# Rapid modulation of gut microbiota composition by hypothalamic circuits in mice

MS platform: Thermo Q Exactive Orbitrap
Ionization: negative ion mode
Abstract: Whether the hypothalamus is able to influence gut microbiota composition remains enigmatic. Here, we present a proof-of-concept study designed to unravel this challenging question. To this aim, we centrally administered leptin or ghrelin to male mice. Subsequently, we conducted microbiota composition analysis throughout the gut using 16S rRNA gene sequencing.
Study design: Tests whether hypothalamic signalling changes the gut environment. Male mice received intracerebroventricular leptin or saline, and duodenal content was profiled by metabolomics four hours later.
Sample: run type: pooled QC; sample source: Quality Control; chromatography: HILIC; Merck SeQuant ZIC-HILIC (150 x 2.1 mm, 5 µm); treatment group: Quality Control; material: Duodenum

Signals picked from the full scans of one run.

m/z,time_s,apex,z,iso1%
212.8854,1177,1.7e5,-,-
190.8595,1177,1.1e5,-,-
168.8881,1177,1.0e5,-,-
181.9482,1177,7.3e4,-,-
125.0368,1177,5.2e4,-,-
165.8376,1177,4.7e4,-,-
238.9320,1177,4.0e4,-,-
283.2643,1177,2.9e4,-,-
241.8993,1181,4.5e5,-,-
91.0278,1181,4.4e5,-,-
68.9958,1181,3.1e5,-,-
186.8984,1181,1.7e5,-,-
103.0410,1181,1.5e5,-,-
209.9496,1181,6.2e4,-,-
126.9063,1181,3.3e4,-,-
315.8336,1181,3.1e4,-,-
173.0102,1181,3.1e4,-,-
155.0473,1181,2.7e4,-,-
182.9975,1184,9.5e4,-,-
131.0726,1184,8.1e4,-,-
146.9733,1184,5.9e4,-,-
453.3049,1184,5.8e4,-,-
96.0100,1184,4.9e4,-,-
236.0053,1184,4.0e4,-,-
191.8629,1184,3.9e4,-,-
126.0210,1184,3.7e4,-,-
130.0886,1187,3.1e5,-,-
129.0571,1187,2.4e5,-,-
148.0450,1187,2.1e5,-,-
255.8222,1187,1.7e5,-,-
179.0572,1187,1.3e5,-,-
231.9439,1187,1.2e5,-,-
88.0413,1187,9.8e4,-,-
199.8057,1187,5.2e4,-,-
116.9085,1187,4.9e4,-,-
206.9224,1187,3.9e4,-,-
239.9042,1187,3.7e4,-,-
185.0576,1187,3.0e4,-,-
185.8665,1190,4.9e5,-,-
243.8993,1190,2.0e5,-,-
257.8193,1190,1.9e5,-,-
83.0256,1190,1.3e5,-,-
182.9804,1190,8.1e4,-,-
113.0258,1190,7.4e4,-,-
213.9113,1190,7.1e4,-,-
125.0258,1190,7.1e4,-,-
265.9506,1190,5.5e4,-,-
91.0143,1194,1.8e5,-,-
159.9664,1194,5.1e4,-,-
155.8754,1194,4.3e4,-,-
174.0419,1194,4.1e4,-,-
227.1406,1194,3.8e4,-,-
91.0972,1194,3.7e4,-,-
325.2387,1194,3.3e4,-,-
311.2230,1194,3.0e4,-,-
182.9824,1197,9.4e4,-,-
204.9251,1197,6.3e4,-,-
62.9854,1197,5.2e4,-,-
88.9886,1197,4.9e4,-,-
235.9265,1197,4.8e4,-,-
240.9025,1197,4.7e4,-,-
90.9115,1197,4.4e4,-,-
217.9922,1197,4.0e4,-,-
221.9033,1197,4.0e4,-,-
69.0095,1197,3.6e4,-,-
139.0050,1197,3.3e4,-,-
92.9287,1200,6.1e4,-,-
160.0414,1200,3.8e4,-,-
255.9219,1200,3.3e4,-,-
90.9816,1203,4.4e5,-,-
91.0290,1203,1.6e5,-,-
124.9852,1203,6.7e4,-,-
114.9912,1203,3.9e4,-,-
218.8769,1203,3.2e4,-,-
143.8662,1206,1.3e5,-,-
188.8956,1206,6.2e4,-,-
157.8845,1206,6.1e4,-,-
145.9510,1206,5.3e4,-,-
316.9215,1206,4.5e4,-,-
112.0417,1206,4.4e4,-,-
224.0417,1206,3.8e4,-,-
232.9317,1206,3.2e4,-,-
182.9970,1210,8.4e4,-,-
94.9726,1210,6.7e4,-,-
143.0362,1210,4.0e4,-,-
209.9196,1210,3.0e4,-,-
91.9909,1213,6.3e4,-,-
172.9587,1213,5.1e4,-,-
162.9835,1213,5.1e4,-,-
84.9912,1213,4.5e4,-,-
82.9465,1213,4.2e4,-,-
343.8941,1213,3.9e4,-,-
136.9111,1213,2.5e4,-,-
215.8809,1216,7.3e4,-,-
213.8838,1216,6.0e4,-,-
118.9053,1216,5.4e4,-,-
192.0675,1216,4.9e4,-,-
172.0991,1216,3.4e4,-,-
127.0527,1216,3.4e4,-,-
162.0572,1216,2.8e4,-,-
91.0270,1219,3.5e5,-,-
91.0216,1219,6.9e4,-,-
186.8649,1219,5.9e4,-,-
210.9323,1219,4.3e4,-,-
84.9437,1219,4.0e4,-,-
154.8998,1219,3.2e4,-,-
450.2868,1219,2.4e4,-,-
378.9182,1222,3.2e4,-,-
141.0320,1222,3.1e4,-,-
243.0625,1222,3.0e4,-,-
68.9958,1226,3.2e5,-,-
146.9624,1226,1.5e5,-,-
130.0635,1226,3.9e4,-,-
388.8742,1226,3.8e4,-,-
220.9627,1226,2.7e4,-,-
183.9154,1226,2.6e4,-,-
191.9472,1229,4.5e5,-,-
90.9816,1229,3.9e5,-,-
304.9141,1229,1.6e5,-,-
259.9335,1229,1.4e5,-,-
83.0256,1229,1.3e5,-,-
276.9238,1229,7.1e4,-,-
372.9016,1229,6.5e4,-,-
320.8866,1229,6.5e4,-,-
235.9728,1229,5.6e4,-,-
249.9049,1229,4.2e4,-,-
174.0418,1229,3.7e4,-,-
248.8872,1229,3.6e4,-,-
451.2701,1229,3.3e4,-,-
389.8920,1229,3.1e4,-,-
242.9436,1232,3.4e5,-,-
310.9312,1232,1.1e5,-,-
178.9500,1232,7.0e4,-,-
348.9404,1232,6.2e4,-,-
321.9043,1232,6.0e4,-,-
198.9083,1232,5.8e4,-,-
112.9887,1232,5.3e4,-,-
73.9707,1232,5.1e4,-,-
90.9114,1232,4.4e4,-,-
185.0576,1232,3.8e4,-,-
453.3043,1232,3.4e4,-,-
225.9271,1235,2.6e5,-,-
164.9284,1235,2.5e5,-,-
208.9368,1235,2.0e5,-,-
170.8343,1235,2.0e5,-,-
218.9828,1235,1.7e5,-,-
170.8719,1235,1.4e5,-,-
168.8373,1235,1.4e5,-,-
181.9185,1235,1.1e5,-,-
166.9254,1235,7.1e4,-,-
303.9601,1235,5.6e4,-,-
260.9159,1235,3.1e4,-,-
90.9808,1238,4.0e5,-,-
146.9623,1238,1.2e5,-,-
152.9972,1238,4.3e4,-,-
172.8312,1242,8.3e4,-,-
197.8529,1242,6.1e4,-,-
82.9467,1242,3.8e4,-,-
153.0317,1242,3.2e4,-,-
286.9697,1245,7.4e4,-,-
400.2790,1245,5.2e4,-,-
188.9726,1245,5.0e4,-,-
165.0568,1245,4.3e4,-,-
132.9555,1245,2.9e4,-,-
195.8559,1251,4.1e4,-,-
137.0468,1254,5.7e4,-,-
229.0060,1258,6.6e4,-,-
146.9732,1258,5.8e4,-,-
401.2916,1258,4.4e4,-,-
190.0190,1258,4.4e4,-,-
187.0987,1258,3.6e4,-,-
145.9508,1258,3.5e4,-,-
90.9808,1261,3.7e5,-,-
182.9977,1261,9.9e4,-,-
116.9085,1264,6.0e4,-,-
129.0321,1264,4.5e4,-,-
134.0010,1264,4.3e4,-,-
162.9835,1264,3.9e4,-,-
91.0272,1267,3.9e5,-,-
115.0414,1267,6.5e4,-,-
128.8793,1267,3.4e4,-,-
159.9663,1267,3.2e4,-,-
187.8731,1270,4.9e4,-,-
68.9958,1274,2.7e5,-,-
162.0573,1274,2.3e4,-,-
135.9221,1277,4.5e4,-,-
114.9911,1277,4.1e4,-,-
296.9817,1277,4.1e4,-,-
90.9819,1280,3.9e5,-,-
467.3016,1280,4.0e4,-,-
157.0129,1283,3.3e5,-,-
254.0153,1283,3.3e4,-,-
91.9910,1286,6.4e4,-,-
88.9886,1286,4.7e4,-,-
68.9958,1290,3.0e5,-,-
163.8408,1290,1.5e5,-,-
185.8461,1290,6.1e4,-,-
98.0256,1290,3.5e4,-,-
73.0297,1290,2.6e4,-,-
207.0516,1293,8.7e5,-,-
209.0672,1293,4.6e5,-,-
161.0466,1293,4.6e5,-,-
130.0885,1293,3.4e5,-,-
165.0424,1293,3.1e5,-,-
101.0255,1293,2.3e5,-,-
193.0362,1293,1.5e5,-,-
197.0675,1293,1.5e5,-,-
239.0777,1293,1.2e5,-,-
74.0249,1293,1.0e5,-,-
177.0414,1293,8.9e4,-,-
154.0587,1293,6.0e4,-,-
289.9021,1293,4.7e4,-,-
248.8873,1293,3.5e4,-,-
156.0677,1293,3.4e4,-,-
75.0090,1296,5.0e5,-,-
90.9809,1296,4.3e5,-,-
123.0628,1296,1.2e5,-,-
173.0941,1296,5.9e4,-,-
130.0631,1296,4.7e4,-,-
142.0520,1299,2.2e5,-,-
165.8377,1299,5.0e4,-,-
119.0555,1299,4.4e4,-,-
69.0095,1299,3.8e4,-,-
154.0635,1299,3.6e4,-,-
159.0674,1299,3.4e4,-,-
125.8740,1299,3.2e4,-,-
143.0725,1299,2.6e4,-,-
213.1251,1299,2.4e4,-,-
91.0274,1303,4.5e5,-,-
84.0101,1303,3.4e4,-,-
141.0319,1303,3.3e4,-,-
173.9665,1303,3.2e4,-,-
144.9246,1306,3.9e4,-,-
187.0985,1306,3.4e4,-,-
125.0368,1309,5.0e4,-,-
178.9213,1309,5.0e4,-,-
209.0673,1312,5.1e5,-,-
195.0518,1312,4.9e5,-,-
90.9814,1312,4.7e5,-,-
130.0886,1312,4.5e5,-,-
148.0450,1312,3.4e5,-,-
164.0727,1312,3.0e5,-,-
179.0572,1312,2.5e5,-,-
88.0412,1312,1.5e5,-,-
197.0675,1312,1.3e5,-,-
219.0151,1312,1.2e5,-,-
114.0573,1312,8.7e4,-,-
151.0624,1312,8.6e4,-,-
143.0362,1312,6.5e4,-,-
164.9581,1312,5.6e4,-,-
325.2385,1312,4.3e4,-,-
159.9663,1312,3.7e4,-,-
467.3013,1312,3.2e4,-,-
160.0627,1312,3.2e4,-,-
218.8771,1312,2.7e4,-,-
88.0045,1316,4.4e4,-,-
238.9320,1316,3.3e4,-,-
182.9810,1319,8.0e4,-,-
194.0829,1319,5.4e4,-,-
136.9110,1319,4.4e4,-,-
90.9810,1322,4.5e5,-,-
130.0633,1322,5.4e4,-,-
163.0412,1322,2.8e4,-,-
144.0466,1325,5.6e4,-,-
216.8847,1325,4.2e4,-,-
210.9321,1325,3.6e4,-,-
179.9037,1325,2.7e4,-,-
91.0287,1329,3.0e5,-,-
82.9466,1329,5.3e4,-,-
190.0189,1332,4.6e4,-,-
69.0094,1332,4.1e4,-,-
213.9175,1332,3.7e4,-,-
187.1096,1335,7.8e4,-,-
326.9036,1335,7.3e4,-,-
186.8649,1335,5.4e4,-,-
214.8916,1335,3.3e4,-,-
126.0210,1338,4.4e4,-,-
155.0475,1338,3.8e4,-,-
91.0275,1341,4.2e5,-,-
188.8588,1341,3.7e4,-,-
183.8492,1345,8.6e4,-,-
140.0366,1345,4.9e4,-,-
88.9886,1345,4.4e4,-,-
271.2277,1345,2.8e4,-,-
68.9958,1348,2.8e5,-,-
192.0675,1348,4.2e4,-,-
146.9245,1348,4.1e4,-,-
146.9398,1351,2.6e5,-,-
90.0284,1351,1.9e5,-,-
207.9192,1351,1.8e5,-,-
313.0985,1351,6.5e4,-,-
142.9829,1351,5.8e4,-,-
292.8967,1351,5.1e4,-,-
401.2915,1351,3.6e4,-,-
160.0416,1351,3.1e4,-,-
136.8644,1354,1.5e5,-,-
258.9156,1354,1.4e5,-,-
182.9978,1354,9.6e4,-,-
158.9797,1354,8.4e4,-,-
187.8530,1354,7.5e4,-,-
181.9386,1354,7.2e4,-,-
191.8627,1354,5.7e4,-,-
162.9835,1354,4.1e4,-,-
170.8850,1354,3.9e4,-,-
173.9665,1354,3.5e4,-,-
197.8905,1358,1.8e5,-,-
107.9951,1358,6.2e4,-,-
112.0417,1358,4.8e4,-,-
115.0162,1358,4.3e4,-,-
159.0675,1358,3.7e4,-,-
265.8507,1358,3.7e4,-,-
212.8648,1358,3.2e4,-,-
163.9301,1358,3.2e4,-,-
248.8871,1358,3.1e4,-,-
190.9293,1361,6.7e5,-,-
130.0885,1361,2.8e5,-,-
275.9060,1361,7.6e4,-,-
188.9339,1361,5.8e4,-,-
199.8876,1361,5.6e4,-,-
239.9042,1361,4.9e4,-,-
343.8939,1361,4.5e4,-,-
243.0624,1361,4.2e4,-,-
226.9095,1361,3.8e4,-,-
248.0777,1361,3.6e4,-,-
286.9697,1361,3.3e4,-,-
235.9264,1364,5.3e4,-,-
182.8975,1364,4.0e4,-,-
90.9808,1367,3.7e5,-,-
91.0144,1367,1.5e5,-,-
265.9504,1374,5.6e4,-,-
185.8461,1374,5.4e4,-,-
218.9829,1374,3.4e4,-,-
317.8306,1374,2.7e4,-,-
304.2364,1377,3.9e4,-,-
185.0576,1377,2.9e4,-,-
201.0388,1377,2.3e4,-,-
229.0059,1380,7.7e4,-,-
155.8754,1380,5.5e4,-,-
265.8771,1380,4.1e4,-,-
148.9812,1380,3.9e4,-,-
292.9864,1380,3.0e4,-,-
182.9975,1383,1.0e5,-,-
187.8728,1383,6.2e4,-,-
259.9337,1383,4.2e4,-,-
98.0257,1383,3.4e4,-,-
255.9219,1383,2.9e4,-,-
144.9247,1387,4.2e4,-,-
192.9598,1387,3.5e4,-,-
131.0475,1387,3.4e4,-,-
91.0275,1390,4.3e5,-,-
90.9803,1390,3.0e5,-,-
128.8793,1390,4.1e4,-,-
154.9294,1390,3.2e4,-,-
179.9039,1390,3.2e4,-,-
174.0029,1393,3.1e5,-,-
197.8086,1393,3.0e5,-,-
195.8116,1393,2.1e5,-,-
199.8057,1393,1.5e5,-,-
259.8159,1393,1.3e5,-,-
117.0571,1393,5.9e4,-,-
333.9382,1393,4.4e4,-,-
143.0362,1393,4.2e4,-,-
269.0878,1393,3.6e4,-,-
159.9663,1393,3.5e4,-,-
162.0573,1393,3.5e4,-,-
182.9976,1396,1.0e5,-,-
146.9731,1396,7.0e4,-,-
226.0654,1396,5.6e4,-,-
88.9886,1396,5.5e4,-,-
192.0674,1396,4.9e4,-,-
187.0985,1396,3.5e4,-,-
156.0677,1396,3.4e4,-,-
139.8739,1396,3.4e4,-,-
114.0208,1396,3.3e4,-,-
400.2789,1399,4.1e4,-,-
173.0941,1399,3.0e4,-,-
90.9936,1403,1.2e5,-,-
148.0450,1406,1.6e5,-,-
92.0351,1406,7.7e4,-,-
115.0162,1406,4.2e4,-,-
187.9352,1406,4.1e4,-,-
154.0587,1406,3.2e4,-,-
68.9958,1409,3.1e5,-,-
239.0779,1409,5.1e4,-,-
112.0418,1409,4.9e4,-,-
190.0190,1409,4.8e4,-,-
243.0626,1409,4.7e4,-,-
224.0418,1409,4.7e4,-,-
83.0256,1412,1.5e5,-,-
109.0420,1412,8.7e4,-,-
162.9835,1412,4.1e4,-,-
206.9223,1412,3.9e4,-,-
214.9540,1412,3.5e4,-,-
159.9874,1412,3.2e4,-,-
188.8623,1415,2.3e5,-,-
195.8117,1415,9.8e4,-,-
187.8527,1415,6.1e4,-,-
343.8944,1415,3.5e4,-,-
178.9214,1415,2.7e4,-,-
92.9755,1419,1.5e5,-,-
